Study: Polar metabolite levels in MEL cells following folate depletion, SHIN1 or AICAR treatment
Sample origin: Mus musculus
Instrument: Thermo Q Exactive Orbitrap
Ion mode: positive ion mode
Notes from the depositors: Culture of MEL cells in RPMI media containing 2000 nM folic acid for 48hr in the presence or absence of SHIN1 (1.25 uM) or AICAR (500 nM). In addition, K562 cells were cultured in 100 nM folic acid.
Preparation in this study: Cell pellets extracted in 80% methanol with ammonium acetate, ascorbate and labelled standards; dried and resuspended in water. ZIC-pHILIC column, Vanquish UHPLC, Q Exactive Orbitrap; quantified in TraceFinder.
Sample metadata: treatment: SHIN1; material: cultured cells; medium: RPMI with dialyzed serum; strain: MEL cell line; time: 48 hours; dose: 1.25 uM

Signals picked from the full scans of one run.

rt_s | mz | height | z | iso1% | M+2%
494 | 174.063 | 7.2e6 | - | - | -
496 | 137.035 | 2.3e6 | - | - | -
499 | 185.056 | 1.4e7 | 1 | 8 | -
499 | 173.056 | 5.2e6 | 1 | 6 | -
499 | 167.045 | 3.9e6 | - | - | -
500 | 279.119 | 1.6e7 | 1 | 11 | 2
501 | 203.067 | 5.7e7 | 1 | 8 | 1
501 | 104.107 | 3.1e7 | - | - | -
503 | 180.087 | 3.2e6 | - | - | -
503 | 234.077 | 2.3e6 | - | - | -
504 | 344.091 | 2.2e6 | 1 | 20 | 5
506 | 178.071 | 4.2e7 | 1 | 6 | 1
506 | 159.027 | 1.5e7 | 1 | 5 | -
506 | 247.057 | 9.6e6 | 1 | 7 | -
506 | 154.071 | 2.9e6 | - | - | -
506 | 160.061 | 2.5e6 | - | - | -
508 | 298.094 | 2.2e7 | 1 | 9 | 2
508 | 314.054 | 8.3e6 | 1 | 7 | 2
508 | 297.098 | 4.8e6 | - | - | -
508 | 295.051 | 2.9e6 | 1 | 16 | 13
508 | 254.051 | 2.7e6 | 1 | 7 | -
508 | 319.009 | 2.3e6 | 1 | 8 | -
509 | 254.069 | 1.7e7 | 1 | 8 | 5
509 | 305.098 | 2.1e6 | 1 | 13 | -
510 | 116.071 | 1.1e7 | - | - | -
510 | 185.092 | 6.6e6 | - | - | -
510 | 333.093 | 5.0e6 | 1 | 14 | -
510 | 247.093 | 3.9e6 | 1 | 9 | -
510 | 171.113 | 3.9e6 | 1 | 9 | -
510 | 148.061 | 3.7e6 | - | - | -
510 | 203.103 | 3.0e6 | - | - | -
510 | 113.071 | 3.0e6 | - | - | -
510 | 132.102 | 2.2e6 | - | - | -
510 | 231.098 | 2.1e6 | - | - | -
512 | 303.049 | 5.4e6 | 1 | 8 | 1
512 | 331.077 | 4.8e6 | 1 | 12 | -
512 | 235.093 | 2.1e6 | - | - | -
515 | 166.071 | 4.7e6 | 1 | 6 | -
515 | 320.098 | 3.6e6 | 1 | 13 | 20
515 | 277.103 | 2.4e6 | 1 | 13 | -
516 | 265.103 | 3.7e6 | 1 | 11 | 1
517 | 219.098 | 4.8e7 | 1 | 8 | 1
517 | 147.029 | 9.5e6 | 1 | 6 | -
517 | 147.040 | 6.5e6 | - | - | -
517 | 174.040 | 6.2e6 | 1 | 8 | -
517 | 713.068 | 4.1e6 | - | - | -
517 | 192.051 | 4.1e6 | - | - | -
517 | 233.077 | 3.9e6 | - | - | -
517 | 711.071 | 3.8e6 | - | - | -
517 | 308.079 | 3.7e6 | 1 | 10 | 7
517 | 291.052 | 3.3e6 | 1 | 9 | -
517 | 715.065 | 3.3e6 | - | - | -
517 | 201.087 | 2.9e6 | 1 | 7 | -
517 | 239.139 | 2.9e6 | 1 | 16 | -
517 | 195.062 | 2.5e6 | - | - | -
517 | 129.018 | 2.3e6 | - | - | -
517 | 202.035 | 2.3e6 | - | - | -
518 | 338.051 | 2.3e6 | - | - | -
519 | 212.095 | 7.0e7 | 1 | 7 | 4
519 | 234.061 | 6.0e6 | 1 | 10 | -
519 | 203.053 | 5.8e6 | 1 | 6 | -
519 | 198.098 | 5.0e6 | - | - | -
519 | 159.040 | 3.7e6 | - | - | -
519 | 104.071 | 3.3e6 | - | - | -
519 | 274.092 | 3.0e6 | 1 | 10 | 8
519 | 221.113 | 3.0e6 | 1 | 10 | -
519 | 190.035 | 2.9e6 | - | - | -
519 | 194.103 | 2.4e6 | 1 | 6 | -
519 | 208.046 | 2.3e6 | - | - | -
519 | 338.342 | 2.3e6 | 1 | 24 | -
521 | 102.055 | 6.9e6 | 1 | 4 | -
521 | 276.192 | 6.8e6 | 1 | 11 | -
524 | 120.066 | 5.1e7 | 1 | 4 | 1
524 | 125.076 | 1.3e7 | - | - | -
524 | 74.060 | 3.6e6 | - | - | -
524 | 110.071 | 2.5e6 | - | - | -
528 | 156.077 | 4.2e7 | 1 | 7 | -
528 | 165.088 | 1.5e7 | - | - | -
528 | 132.077 | 4.6e6 | - | - | -
528 | 225.048 | 3.7e6 | 1 | 7 | 7
528 | 129.066 | 2.5e6 | - | - | -
531 | 203.066 | 2.9e7 | 1 | 7 | 1
531 | 185.056 | 3.0e6 | 1 | 6 | -
531 | 336.087 | 2.3e6 | 1 | 11 | -
533 | 132.077 | 7.8e6 | 1 | 5 | -
535 | 441.163 | 5.0e7 | 1 | 21 | 3
535 | 280.092 | 9.0e6 | 1 | 8 | -
535 | 86.060 | 7.9e6 | 1 | 5 | -
535 | 114.055 | 3.6e6 | 1 | 8 | -
535 | 284.106 | 3.0e6 | 1 | 9 | -
536 | 258.110 | 7.3e8 | 1 | 9 | 1
536 | 362.084 | 5.4e6 | 1 | 11 | -
536 | 515.213 | 2.7e6 | 1 | 15 | -
537 | 132.066 | 2.0e8 | 1 | 5 | 1
537 | 259.108 | 2.3e6 | - | - | -
540 | 90.055 | 6.2e7 | 1 | 3 | -
540 | 94.062 | 3.4e6 | - | - | -
542 | 129.066 | 3.6e7 | 1 | 5 | -
544 | 90.055 | 3.5e7 | - | - | -
544 | 154.057 | 6.9e6 | - | - | -
544 | 177.051 | 5.7e6 | 1 | 5 | -
544 | 217.130 | 3.5e6 | 1 | 11 | -
549 | 187.035 | 3.5e6 | 1 | 6 | -
551 | 170.058 | 9.1e6 | 1 | 4 | -
551 | 101.071 | 2.7e6 | - | - | -
553 | 146.093 | 8.4e6 | 1 | 6 | -
553 | 348.070 | 3.8e6 | 1 | 9 | 4
556 | 147.077 | 3.7e8 | 1 | 6 | 1
556 | 130.050 | 2.6e8 | 1 | 5 | -
556 | 84.044 | 1.1e7 | 1 | 7 | -
556 | 169.059 | 5.2e6 | - | - | -
556 | 148.074 | 2.8e6 | - | - | -
556 | 171.077 | 2.6e6 | 1 | 8 | -
558 | 147.070 | 2.6e6 | - | - | -
559 | 332.562 | 2.0e7 | 2 | 25 | -
560 | 664.117 | 3.5e7 | 1 | 25 | 5
560 | 123.055 | 9.3e6 | 1 | 6 | -
562 | 243.098 | 1.4e7 | 1 | 11 | -
562 | 131.053 | 8.1e6 | - | - | -
562 | 249.108 | 5.2e6 | 1 | 12 | 2
562 | 116.034 | 3.7e6 | - | - | -
562 | 348.140 | 2.7e6 | 1 | 18 | 4
565 | 87.055 | 5.2e6 | 1 | 4 | -
567 | 133.061 | 7.1e7 | 1 | 4 | 1
567 | 155.043 | 8.5e6 | 1 | 5 | -
567 | 177.040 | 3.8e6 | 1 | 7 | -
567 | 233.077 | 2.6e6 | 1 | 6 | -
569 | 90.055 | 1.2e7 | 1 | 4 | -
569 | 136.061 | 5.1e6 | 1 | 3 | -
571 | 132.066 | 7.6e6 | 1 | 5 | -
571 | 277.103 | 4.8e6 | 1 | 10 | 1
571 | 162.076 | 2.8e6 | 1 | 6 | -
571 | 190.071 | 2.5e6 | 1 | 9 | -
571 | 446.187 | 2.1e6 | 1 | 20 | 4
574 | 104.071 | 1.0e7 | 1 | 3 | -
574 | 118.086 | 3.9e6 | - | - | -
581 | 106.050 | 3.6e7 | 1 | 3 | 1
581 | 308.091 | 1.0e7 | 1 | 11 | 5
581 | 175.072 | 3.9e6 | 1 | 7 | -
581 | 76.039 | 3.8e6 | - | - | -
581 | 88.039 | 2.3e6 | - | - | -
582 | 298.097 | 2.5e6 | 1 | 14 | 5
583 | 399.145 | 6.2e7 | 1 | 15 | 4
583 | 146.165 | 5.1e6 | 1 | 8 | -
585 | 148.061 | 5.8e8 | 1 | 7 | 1
585 | 216.063 | 7.3e6 | 1 | 5 | -
585 | 170.042 | 3.2e6 | - | - | -
587 | 130.050 | 1.8e8 | 1 | 5 | 1
587 | 84.045 | 2.8e7 | 1 | 5 | -
587 | 102.055 | 2.2e7 | 1 | 5 | -
587 | 154.074 | 6.4e6 | - | - | -
587 | 148.054 | 5.6e6 | - | - | -
587 | 148.067 | 4.0e6 | - | - | -
587 | 149.058 | 3.1e6 | - | - | -
590 | 148.066 | 4.6e6 | - | - | -
592 | 184.065 | 6.8e6 | - | - | -
592 | 185.071 | 2.8e6 | - | - | -
592 | 184.062 | 2.2e6 | - | - | -
594 | 184.074 | 9.0e8 | 1 | 5 | 1
594 | 367.140 | 4.1e7 | 1 | 11 | 2
594 | 206.055 | 8.0e6 | - | - | -
594 | 125.000 | 2.9e6 | - | - | -
594 | 427.106 | 2.1e6 | 1 | 17 | 2
597 | 88.039 | 2.1e6 | - | - | -
599 | 262.051 | 2.8e7 | 1 | 3 | 4
599 | 184.083 | 3.3e6 | - | - | -
599 | 116.034 | 2.4e6 | - | - | -
601 | 134.045 | 2.8e7 | 1 | 5 | 1
601 | 280.103 | 1.7e7 | 1 | 10 | 2
601 | 262.092 | 3.7e6 | 1 | 14 | 1
601 | 120.066 | 3.4e6 | - | - | -
601 | 357.123 | 2.7e6 | 1 | 29 | 3
601 | 139.055 | 2.3e6 | - | - | -
603 | 188.053 | 3.1e6 | 1 | 7 | -
609 | 428.037 | 5.2e6 | 1 | 11 | 3
610 | 166.071 | 1.7e8 | 1 | 6 | 1
610 | 339.070 | 1.5e7 | 1 | 9 | 2
610 | 250.092 | 5.9e6 | 1 | 8 | 1
610 | 258.110 | 4.3e6 | 1 | 7 | -
611 | 489.115 | 4.5e6 | 1 | 15 | 4
613 | 259.093 | 2.5e6 | 1 | 9 | -
615 | 245.113 | 1.1e7 | 1 | 12 | -
617 | 608.090 | 1.1e7 | 1 | 19 | 6
617 | 204.087 | 5.1e6 | 1 | 10 | -
619 | 260.053 | 2.1e6 | 1 | 7 | -
624 | 147.077 | 4.2e6 | - | - | -
624 | 118.086 | 3.7e6 | - | - | -
624 | 258.110 | 2.5e6 | - | - | -
626 | 231.098 | 1.2e7 | 1 | 10 | -
629 | 249.045 | 2.6e6 | - | - | -
640 | 308.091 | 4.4e6 | - | - | -
640 | 314.108 | 4.3e6 | 1 | 11 | 2
640 | 230.066 | 3.1e6 | 1 | 9 | -
646 | 335.074 | 4.3e6 | 1 | 11 | 2
652 | 322.070 | 2.3e6 | 1 | 13 | 4
659 | 246.061 | 4.3e6 | 1 | 11 | -
659 | 261.072 | 2.4e6 | 1 | 9 | 1
663 | 231.011 | 1.9e7 | 1 | 7 | 2
663 | 287.064 | 9.6e6 | 1 | 5 | 2
665 | 226.056 | 6.0e7 | 1 | 7 | -
665 | 186.016 | 7.8e6 | 1 | 3 | -
668 | 314.108 | 6.0e6 | 1 | 10 | 3
668 | 737.995 | 5.7e6 | 1 | 32 | 21
668 | 571.000 | 2.9e6 | 1 | 25 | 16
669 | 508.004 | 3.2e7 | 1 | 11 | 3
670 | 136.062 | 8.9e6 | 1 | 6 | -
670 | 529.972 | 6.9e6 | 1 | 25 | 14
670 | 405.010 | 4.6e6 | 1 | 10 | 3
670 | 584.090 | 3.2e6 | 1 | 20 | 5
670 | 393.078 | 2.8e6 | 1 | 14 | 3
670 | 422.036 | 2.3e6 | 1 | 11 | 5
675 | 366.097 | 1.0e7 | 1 | 13 | 3
675 | 177.051 | 3.7e6 | 1 | 5 | -
675 | 340.088 | 2.5e6 | 1 | 11 | 3
681 | 258.110 | 2.7e6 | 1 | 8 | -
681 | 132.066 | 2.6e6 | - | - | -
685 | 375.115 | 4.4e7 | 1 | 14 | 2
685 | 427.095 | 7.5e6 | 1 | 14 | 8
686 | 318.082 | 2.3e6 | 1 | 13 | -
688 | 187.000 | 2.1e6 | - | - | -
691 | 242.642 | 5.4e6 | 2 | 25 | -
693 | 246.985 | 2.2e6 | - | - | -
702 | 340.081 | 1.8e7 | 1 | 11 | 4
702 | 290.098 | 2.5e6 | 1 | 10 | -
711 | 373.104 | 7.6e6 | 2 | 29 | -
716 | 613.159 | 8.0e7 | 1 | 25 | 10
717 | 307.083 | 9.4e7 | 2 | 26 | -
717 | 310.087 | 7.6e6 | - | - | -
717 | 308.081 | 7.1e6 | 2 | 31 | -
718 | 619.167 | 6.0e6 | 1 | 19 | 9
718 | 635.143 | 3.2e6 | 1 | 23 | 7
720 | 148.061 | 6.2e6 | - | - | -
724 | 464.097 | 2.7e6 | - | - | -
725 | 308.091 | 2.2e6 | - | - | -
727 | 189.160 | 4.3e6 | 1 | 8 | -
730 | 239.139 | 2.3e6 | - | - | -
731 | 484.976 | 9.8e6 | 1 | 10 | 3
731 | 502.003 | 8.9e6 | 1 | 11 | 3
731 | 506.945 | 5.2e6 | 1 | 22 | 14
731 | 547.973 | 2.8e6 | 1 | 24 | 15
732 | 210.061 | 3.0e6 | 1 | 6 | -
737 | 215.016 | 6.4e6 | 1 | 6 | 2
737 | 322.993 | 2.3e6 | 1 | 7 | 2
748 | 483.992 | 5.3e6 | 1 | 10 | 3
748 | 356.076 | 4.5e6 | 1 | 11 | 3
748 | 505.961 | 2.2e6 | 1 | 22 | 13
757 | 161.129 | 5.4e6 | 1 | 8 | 1
774 | 306.076 | 2.6e7 | 1 | 11 | 4
787 | 467.108 | 2.2e6 | 1 | 16 | 3
790 | 523.999 | 2.6e6 | 1 | 11 | 4
806 | 155.127 | 1.1e7 | - | - | -
806 | 147.113 | 5.0e6 | 1 | 6 | -
806 | 137.104 | 4.3e6 | - | - | -
806 | 130.086 | 2.3e6 | - | - | -
808 | 246.181 | 7.1e6 | 1 | 12 | 1
834 | 175.119 | 1.5e8 | 1 | 7 | -
836 | 176.116 | 2.2e6 | 1 | 7 | -
837 | 185.127 | 3.9e7 | - | - | -
837 | 130.098 | 4.6e6 | - | - | -
837 | 127.098 | 2.9e6 | - | - | -
839 | 118.086 | 3.5e6 | - | - | -
849 | 118.086 | 3.7e6 | - | - | -
885 | 158.165 | 5.4e6 | 1 | 8 | -
958 | 118.086 | 3.2e6 | - | - | -
980 | 146.165 | 6.4e6 | - | - | -
1009 | 118.086 | 3.4e6 | - | - | -
1036 | 118.086 | 3.2e6 | - | - | -
1047 | 135.077 | 3.3e6 | 1 | 5 | 1
1070 | 144.928 | 3.2e6 | - | - | -
1071 | 486.839 | 1.1e7 | - | - | -
1071 | 636.793 | 4.4e6 | - | - | -
1071 | 676.811 | 4.1e6 | 1 | 10 | -
1071 | 592.803 | 3.9e6 | - | - | -
1071 | 698.793 | 3.3e6 | - | - | -
1071 | 738.812 | 2.7e6 | 1 | 11 | -
1071 | 822.794 | 2.4e6 | 1 | 13 | -
1071 | 420.867 | 2.3e6 | 1 | 7 | 4
1071 | 720.775 | 2.1e6 | 1 | 12 | -
1072 | 128.954 | 3.3e8 | - | - | -
1072 | 234.918 | 1.1e8 | 1 | 2 | -
1072 | 274.910 | 8.7e7 | - | - | -
1072 | 340.882 | 4.5e7 | - | - | -
1072 | 380.875 | 2.9e7 | 1 | 4 | -
1072 | 446.846 | 2.1e7 | 1 | 5 | -
1072 | 402.882 | 1.4e7 | 1 | 5 | -
1072 | 552.811 | 1.0e7 | 1 | 7 | 4
1072 | 208.939 | 7.9e6 | - | - | -
1072 | 252.928 | 6.6e6 | 1 | 3 | 2
1072 | 570.847 | 6.5e6 | 1 | 9 | -
1072 | 508.847 | 6.2e6 | 1 | 7 | 4
1072 | 530.829 | 5.4e6 | - | - | -
1072 | 592.829 | 5.2e6 | - | - | -
1072 | 654.830 | 5.0e6 | - | - | -
1072 | 632.848 | 4.2e6 | - | - | -
1072 | 358.893 | 4.1e6 | 1 | 5 | -
1072 | 716.830 | 3.3e6 | - | - | -
1073 | 318.900 | 2.0e7 | - | - | -
1073 | 424.864 | 1.3e7 | - | - | -
1073 | 464.883 | 6.0e6 | 1 | 6 | -
1073 | 526.884 | 4.4e6 | - | - | -
1074 | 614.811 | 4.6e6 | 1 | 9 | -
1074 | 380.900 | 4.4e6 | 1 | 5 | 3
1075 | 168.946 | 4.4e7 | - | - | -
1075 | 296.918 | 9.4e6 | - | - | -
1075 | 314.903 | 4.9e6 | 1 | 4 | -
1075 | 548.866 | 4.0e6 | - | - | -
1075 | 658.775 | 3.9e6 | - | - | -
1075 | 129.957 | 3.5e6 | - | - | -
1075 | 128.958 | 2.5e6 | - | - | -
1075 | 212.936 | 2.2e6 | - | - | -
1077 | 486.865 | 7.3e6 | 1 | 6 | -
1077 | 128.949 | 2.1e6 | - | - | -
1085 | 462.821 | 3.7e6 | 1 | 6 | -
1087 | 396.849 | 5.7e6 | - | - | -
1088 | 250.892 | 2.2e7 | - | - | -
1088 | 290.884 | 1.6e7 | 1 | 3 | 7
1088 | 356.856 | 8.4e6 | - | - | -
1088 | 334.874 | 4.4e6 | 1 | 4 | 7
1088 | 418.857 | 2.7e6 | - | - | -
1091 | 144.928 | 7.2e7 | 1 | 1 | 7
1091 | 184.920 | 1.0e7 | 1 | 1 | 8
1091 | 372.830 | 4.0e6 | 1 | 4 | 13
1091 | 412.823 | 2.8e6 | 1 | 4 | 14
1092 | 350.848 | 2.4e6 | - | - | -
1093 | 306.858 | 6.8e6 | 1 | 3 | 15
1094 | 266.866 | 1.2e7 | 1 | 2 | 14
1095 | 176.875 | 1.2e7 | - | - | -
1095 | 78.956 | 6.4e6 | - | - | -
1095 | 388.804 | 2.2e6 | 1 | 3 | 22
1097 | 200.894 | 7.2e6 | 1 | 1 | 14
1097 | 322.832 | 4.2e6 | 1 | 3 | 22
1098 | 160.902 | 4.7e7 | 1 | 1 | 15
1098 | 282.840 | 8.1e6 | 1 | 3 | 21
1100 | 216.868 | 4.0e6 | - | - | -
1102 | 94.930 | 7.9e6 | - | - | -
1103 | 298.813 | 4.4e6 | 1 | 3 | 29
1104 | 176.876 | 2.4e7 | 1 | 1 | 22
1108 | 94.930 | 6.9e6 | - | - | -
1114 | 250.051 | 4.2e6 | 1 | 7 | 8
1158 | 188.176 | 5.3e6 | 1 | 10 | -
1158 | 118.086 | 2.9e6 | - | - | -
